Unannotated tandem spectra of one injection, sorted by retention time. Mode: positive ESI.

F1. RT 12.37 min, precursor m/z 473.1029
[74.9653, 14] [91.1090, 15] [96.9193, 15] [115.1097, 15] [116.0554, 25] [118.0461, 16] [124.0895, 16] [147.0766, 16] [161.1383, 17] [172.1153, 89] [174.0487, 14] [193.2431, 14] [229.1551, 12] [260.1819, 13] [263.2400, 15] [265.1074, 12] [268.2333, 13] [270.2588, 12] [286.0320, 24] [290.1126, 14] [308.1248, 12] [320.2196, 16] [331.1929, 16] [363.2744, 15] [376.3176, 15] [385.3128, 12] [405.3130, 14] [405.4130, 13] [429.2435, 13] [456.4287, 14] [470.3796, 20] [471.1048, 100] [471.2644, 13] [471.3419, 13] [471.4113, 46] [473.1099, 28]

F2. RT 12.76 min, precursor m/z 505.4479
[85.0648, 17] [88.0775, 20] [97.0774, 17] [107.0613, 16] [113.0540, 14] [124.0855, 20] [135.0823, 15] [135.1170, 14] [183.0539, 18] [191.0323, 19] [198.1910, 19] [205.0075, 29] [206.1247, 22] [221.0838, 16] [231.9851, 17] [256.2645, 56] [257.2630, 14] [261.1433, 16] [263.2515, 16] [284.2958, 100] [286.3114, 14] [291.1243, 16] [299.1215, 16] [301.1326, 17] [313.3228, 21] [325.2278, 18] [325.3102, 15] [391.1346, 19] [411.3962, 18] [424.4480, 16] [449.3030, 17] [464.5006, 25] [502.3500, 14] [503.3842, 19] [503.4785, 17] [503.5135, 14]

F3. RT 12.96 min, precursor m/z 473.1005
[101.0699, 11] [116.0531, 32] [118.0517, 15] [123.0891, 14] [130.1678, 15] [133.1120, 12] [141.0968, 17] [149.0787, 15] [151.1439, 13] [165.1081, 21] [172.1144, 100] [172.1571, 19] [173.0842, 12] [198.9903, 13] [221.0042, 13] [226.2207, 11] [245.1054, 14] [265.2162, 11] [288.0309, 12] [296.0255, 14] [304.1586, 11] [329.2445, 11] [338.3086, 15] [339.3221, 11] [343.1776, 11] [368.0445, 11] [396.1593, 13] [407.4268, 11] [411.3280, 14] [418.4986, 12] [429.2985, 11] [453.3658, 12] [470.3863, 14] [471.1044, 50] [471.3886, 32] [473.1026, 49]

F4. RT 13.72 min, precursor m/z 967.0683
[136.0781, 15] [216.9459, 10] [244.9072, 13] [264.0176, 14] [268.1484, 11] [289.9228, 9] [293.9746, 12] [307.9361, 13] [308.9380, 13] [344.7714, 14] [441.1515, 22] [474.1614, 12] [478.1519, 11] [487.1828, 14] [519.5242, 12] [528.0448, 18] [538.6119, 25] [664.6318, 12] [739.1158, 13] [764.4416, 23] [768.9824, 12] [778.6201, 14] [785.3737, 14] [805.1383, 22] [815.5781, 19] [815.6235, 15] [817.7480, 10] [833.3224, 10] [846.6705, 15] [881.5818, 13] [897.4639, 10] [910.5043, 10] [922.0118, 100] [923.0101, 22] [924.0014, 18] [946.8353, 15]

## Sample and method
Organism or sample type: Pseudomonas aeruginosa
Mass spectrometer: maXis
Strain: PAO1
Treatment: no bicarbonate (control)
Title: Bicarbonate and Pseudomonas 3D
Repository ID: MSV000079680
